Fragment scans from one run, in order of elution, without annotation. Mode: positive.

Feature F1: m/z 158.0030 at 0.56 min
78.9973 : 11; 97.0077 : 44; 106.9920 : 50; 125.0026 : 100

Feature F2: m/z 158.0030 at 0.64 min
78.9972 : 8; 97.0077 : 39; 106.9920 : 45; 125.0025 : 100

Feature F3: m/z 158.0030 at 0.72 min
78.9972 : 9; 97.0077 : 40; 106.9920 : 49; 125.0026 : 100

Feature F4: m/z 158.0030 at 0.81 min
78.9973 : 10; 97.0077 : 43; 106.9920 : 48; 125.0026 : 100

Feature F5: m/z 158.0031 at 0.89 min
78.9973 : 11; 97.0078 : 41; 106.9921 : 45; 125.0027 : 100; 148.0186 : 4

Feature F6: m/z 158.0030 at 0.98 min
78.9973 : 9; 97.0077 : 39; 106.9920 : 49; 125.0026 : 100

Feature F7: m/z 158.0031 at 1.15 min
78.9973 : 9; 97.0077 : 41; 106.9921 : 47; 125.0027 : 100; 148.0187 : 4

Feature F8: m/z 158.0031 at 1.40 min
78.9974 : 10; 97.0078 : 40; 106.9921 : 49; 125.0027 : 100

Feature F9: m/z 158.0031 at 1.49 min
78.9972 : 10; 97.0078 : 44; 106.9921 : 49; 125.0027 : 100; 148.0184 : 5

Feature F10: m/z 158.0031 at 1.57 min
78.9973 : 9; 97.0077 : 40; 106.9921 : 47; 125.0027 : 100

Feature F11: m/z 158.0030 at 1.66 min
78.9973 : 10; 97.0077 : 40; 106.9920 : 45; 125.0026 : 100

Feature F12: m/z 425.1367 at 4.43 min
81.0704 : 3; 90.9768 : 12; 98.9845 : 2; 116.1486 : 2; 166.0607 : 3; 220.9337 : 14; 288.9215 : 6; 373.1724 : 3; 425.1364 : 100

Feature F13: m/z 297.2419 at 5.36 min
79.0542 : 3; 81.0700 : 18; 83.0857 : 5; 85.0653 : 4; 85.1014 : 7; 93.0700 : 5; 95.0491 : 4; 95.0855 : 18; 97.0648 : 3; 97.1014 : 4
105.0699 : 2; 107.0855 : 6; 109.0648 : 15; 109.1012 : 14; 111.1167 : 3; 116.0626 : 3; 121.1016 : 5; 123.0805 : 3; 123.1167 : 5; 135.1171 : 3
137.1326 : 3; 147.1172 : 2; 149.1336 : 3; 155.1432 : 8; 163.1486 : 3; 197.1905 : 3; 203.1797 : 4; 221.1901 : 13; 237.2213 : 8; 261.2219 : 4
279.2321 : 27; 297.2406 : 100

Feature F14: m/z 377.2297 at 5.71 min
100.0759 : 13; 156.1385 : 100

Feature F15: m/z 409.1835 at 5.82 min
116.0529 : 74; 172.1156 : 100; 204.0878 : 20

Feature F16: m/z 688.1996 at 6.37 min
91.0575 : 100; 92.0567 : 9; 93.0542 : 24; 114.0738 : 12; 149.0452 : 12; 167.0554 : 34; 168.0560 : 10; 169.0535 : 16; 225.0436 : 30; 226.0449 : 12
227.0417 : 20; 239.0958 : 23; 240.0968 : 17; 241.0922 : 30; 285.0116 : 15; 286.0101 : 10; 287.0092 : 18; 288.0084 : 9; 299.0634 : 10; 300.0623 : 9
301.0611 : 16; 302.0630 : 8; 355.0694 : 9; 357.0697 : 27; 358.0708 : 12; 359.0294 : 24; 359.0681 : 11; 360.0316 : 27; 361.0268 : 95; 362.0266 : 31
363.0256 : 32; 420.9956 : 11; 430.0899 : 13; 431.0879 : 36; 432.0897 : 24; 433.0859 : 28

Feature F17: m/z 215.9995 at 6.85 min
87.9772 : 100; 123.0806 : 5; 173.9889 : 63; 175.0343 : 4

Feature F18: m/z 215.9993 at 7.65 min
87.9771 : 100; 173.9887 : 67

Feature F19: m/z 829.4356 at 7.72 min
124.9374 : 10; 158.9632 : 6; 198.9745 : 19; 216.9231 : 8; 226.9514 : 10; 260.9308 : 13; 278.9409 : 100; 303.7426 : 5; 303.8807 : 5; 325.8695 : 5
326.8311 : 5; 451.2145 : 9; 829.4304 : 30

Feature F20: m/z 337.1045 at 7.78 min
98.0421 : 5; 155.1589 : 5; 171.8780 : 11; 182.8696 : 10; 188.8808 : 12; 206.8916 : 22; 222.8871 : 11; 232.8706 : 78; 245.2038 : 6; 272.8656 : 88
290.8761 : 96; 295.8817 : 14; 337.1048 : 100

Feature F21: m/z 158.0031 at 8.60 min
78.9973 : 9; 97.0078 : 45; 106.9921 : 49; 111.9684 : 10; 125.0027 : 100

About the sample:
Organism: Bacillus subtilis
Acquired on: Q Exactive
Study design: Bacillus subtilis variants recovered before (pre-ST) and after (post-ST) coculture with the soil fungus Setophoma terrestris were profiled by LC-MS/MS. The study asks how the metabolome changed, notably lipopeptides, and what drives the gain of antifungal activity. Many runs here (Bsub4_N) are bioactivity-guided fractions.
Strain: ALBA01
Treatment: post-ST (after coculture with Setophoma terrestris)
Dataset: Bacillus-Fungus interaction IV
